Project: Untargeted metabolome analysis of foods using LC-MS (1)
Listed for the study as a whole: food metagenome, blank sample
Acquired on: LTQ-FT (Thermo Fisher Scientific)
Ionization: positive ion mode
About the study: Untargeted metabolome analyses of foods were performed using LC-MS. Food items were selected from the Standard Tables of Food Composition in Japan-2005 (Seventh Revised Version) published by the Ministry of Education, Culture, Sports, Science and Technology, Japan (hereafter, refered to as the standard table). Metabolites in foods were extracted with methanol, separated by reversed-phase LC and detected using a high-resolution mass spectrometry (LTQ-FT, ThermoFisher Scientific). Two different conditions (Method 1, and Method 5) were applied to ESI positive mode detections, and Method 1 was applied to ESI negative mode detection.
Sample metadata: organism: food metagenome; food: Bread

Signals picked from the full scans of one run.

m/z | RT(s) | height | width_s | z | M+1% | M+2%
197.040 | 578 | 1.6e5 | 46 | - | - | -
540.933 | 578 | 1.1e5 | 38 | - | - | -
423.954 | 581 | 2.6e5 | 38 | - | - | -
539.934 | 581 | 2.0e5 | 35 | - | - | -
425.953 | 581 | 1.8e5 | 38 | - | - | -
424.954 | 581 | 1.6e5 | 38 | - | - | -
265.015 | 584 | 1.4e6 | 38 | 1 | 29 | 27
192.062 | 584 | 3.6e5 | 46 | - | - | -
280.993 | 584 | 2.3e5 | 27 | - | - | -
151.035 | 584 | 1.9e5 | 38 | - | - | -
537.935 | 584 | 1.8e5 | 38 | - | - | -
538.935 | 584 | 1.6e5 | 38 | - | - | -
711.904 | 584 | 1.4e5 | 35 | 1 | 61 | 51
710.906 | 584 | 1.2e5 | 28 | - | - | -
964.826 | 584 | 1.1e5 | 28 | - | - | -
241.999 | 588 | 2.4e5 | 38 | 1 | 24 | 34
994.314 | 618 | 1.3e5 | 22 | - | - | -
1155.369 | 624 | 2.5e5 | 18 | 2 | 104 | -
1074.342 | 624 | 2.4e5 | 18 | 1 | 71 | -
1236.896 | 624 | 2.3e5 | 22 | - | - | -
1085.338 | 630 | 5.0e5 | 21 | 2 | 87 | -
1167.370 | 630 | 2.2e5 | 22 | - | - | -
1248.394 | 630 | 1.7e5 | 22 | - | - | -
1004.311 | 635 | 4.2e5 | 25 | 2 | 82 | -
1015.305 | 635 | 1.1e5 | 21 | 1 | 46 | -
923.286 | 645 | 3.1e5 | 30 | 2 | 79 | -
842.258 | 649 | 2.4e5 | 27 | 2 | 58 | -
761.232 | 653 | 1.9e5 | 30 | 2 | 65 | -
982.802 | 653 | 1.2e5 | 30 | - | - | -
1101.165 | 653 | 1.1e5 | 17 | 2 | 77 | -
804.844 | 658 | 4.5e5 | 35 | - | - | -
1178.777 | 658 | 4.3e5 | 30 | - | - | -
1008.807 | 658 | 2.8e5 | 35 | - | - | -
600.881 | 658 | 2.5e5 | 35 | - | - | -
778.837 | 658 | 2.4e5 | 30 | - | - | -
1076.796 | 658 | 2.1e5 | 26 | - | - | -
812.832 | 658 | 2.1e5 | 30 | - | - | -
710.851 | 658 | 1.9e5 | 30 | - | - | -
846.824 | 658 | 1.8e5 | 26 | - | - | -
1144.781 | 658 | 1.5e5 | 26 | - | - | -
1314.759 | 658 | 1.5e5 | 35 | - | - | -
1084.785 | 658 | 1.3e5 | 21 | - | - | -
1050.795 | 658 | 1.1e5 | 35 | - | - | -
702.863 | 662 | 2.2e6 | 38 | 1 | 11 | -
770.851 | 662 | 2.0e6 | 34 | 1 | 12 | 4
634.876 | 662 | 1.9e6 | 38 | 1 | 10 | -
838.838 | 662 | 1.8e6 | 38 | 1 | 15 | 5
566.888 | 662 | 1.6e6 | 34 | 1 | 9 | 3
906.826 | 662 | 1.5e6 | 30 | 1 | 16 | -
974.814 | 662 | 1.3e6 | 30 | 1 | 15 | -
498.901 | 662 | 1.2e6 | 34 | 1 | 7 | -
430.914 | 662 | 1.0e6 | 37 | 1 | 7 | -
362.926 | 662 | 9.5e5 | 42 | 1 | 8 | -
1042.800 | 662 | 9.3e5 | 30 | 1 | 18 | -
1110.788 | 662 | 7.0e5 | 30 | 1 | 17 | 6
736.857 | 662 | 5.4e5 | 30 | 1 | 10 | -
668.869 | 662 | 4.9e5 | 30 | 1 | 10 | -
872.832 | 662 | 4.9e5 | 30 | - | - | -
940.821 | 662 | 4.0e5 | 30 | - | - | -
1246.766 | 662 | 2.8e5 | 26 | - | - | -
744.843 | 662 | 2.4e5 | 30 | - | - | -
718.837 | 662 | 2.4e5 | 29 | - | - | -
786.819 | 662 | 2.3e5 | 16 | - | - | -
650.850 | 662 | 2.1e5 | 34 | - | - | -
922.796 | 662 | 2.0e5 | 21 | - | - | -
854.809 | 662 | 1.8e5 | 30 | - | - | -
990.790 | 662 | 1.8e5 | 38 | - | - | -
948.806 | 662 | 1.8e5 | 30 | - | - | -
582.862 | 662 | 1.7e5 | 34 | - | - | -
676.858 | 662 | 1.6e5 | 26 | - | - | -
914.814 | 662 | 1.5e5 | 30 | - | - | -
1058.774 | 662 | 1.5e5 | 25 | - | - | -
880.821 | 662 | 1.5e5 | 30 | - | - | -
737.358 | 662 | 1.5e5 | 30 | - | - | -
680.206 | 662 | 1.5e5 | 20 | - | - | -
514.876 | 662 | 1.5e5 | 34 | - | - | -
1016.794 | 662 | 1.5e5 | 30 | - | - | -
941.322 | 662 | 1.4e5 | 30 | - | - | -
378.900 | 662 | 1.4e5 | 29 | - | - | -
873.334 | 662 | 1.4e5 | 30 | - | - | -
839.339 | 662 | 1.3e5 | 30 | - | - | -
771.350 | 662 | 1.3e5 | 35 | - | - | -
907.328 | 662 | 1.2e5 | 30 | - | - | -
973.107 | 662 | 1.2e5 | 20 | - | - | -
1020.140 | 662 | 1.2e5 | 17 | - | - | -
952.154 | 662 | 1.2e5 | 17 | - | - | -
1126.754 | 662 | 1.1e5 | 21 | - | - | -
939.111 | 662 | 1.1e5 | 25 | - | - | -
294.939 | 666 | 9.2e5 | 42 | 1 | 4 | -
226.951 | 666 | 6.8e5 | 42 | - | - | -
1175.372 | 666 | 2.4e5 | 24 | 1 | 50 | -
446.887 | 666 | 1.4e5 | 29 | - | - | -
776.814 | 670 | 3.3e5 | 12 | - | - | -
844.803 | 670 | 2.6e5 | 12 | - | - | -
1081.307 | 670 | 2.0e5 | 12 | - | - | -
851.265 | 674 | 7.6e5 | 17 | 1 | 37 | -
1013.319 | 674 | 5.7e5 | 25 | - | - | -
757.197 | 677 | 3.3e5 | 16 | - | - | -
749.168 | 686 | 1.3e5 | 16 | - | - | -
689.211 | 690 | 1.5e6 | 28 | 1 | 29 | 8
